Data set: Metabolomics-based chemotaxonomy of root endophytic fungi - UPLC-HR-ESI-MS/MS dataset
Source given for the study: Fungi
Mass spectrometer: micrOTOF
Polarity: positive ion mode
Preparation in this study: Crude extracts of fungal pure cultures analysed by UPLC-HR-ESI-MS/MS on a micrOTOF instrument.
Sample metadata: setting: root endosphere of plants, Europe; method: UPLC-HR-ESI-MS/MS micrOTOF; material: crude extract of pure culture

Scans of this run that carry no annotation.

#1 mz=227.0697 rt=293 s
Vs (> 50 %) | 95.079	95.085	105.063	105.070
S (15–50 %) | 95.092	97.059	97.065	105.057	105.076	106.075	107.084	107.091	133.096	133.103	133.110	143.087	143.095	156.111	156.119	181.054	187.033	187.042

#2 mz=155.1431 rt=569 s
Vs (> 50 %) | 100.072	100.079	100.085
S (15–50 %) | 100.066	100.091
M (4–15 %) | 98.043	98.050	98.056	98.062

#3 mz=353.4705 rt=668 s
Vs (> 50 %) | 95.079	95.085	97.096	97.102	119.081	119.088	121.099	121.106	121.113	123.106	123.113	123.120
S (15–50 %) | 95.073	95.092	97.090	97.109	102.116	102.122	102.129	109.098	111.124	121.092
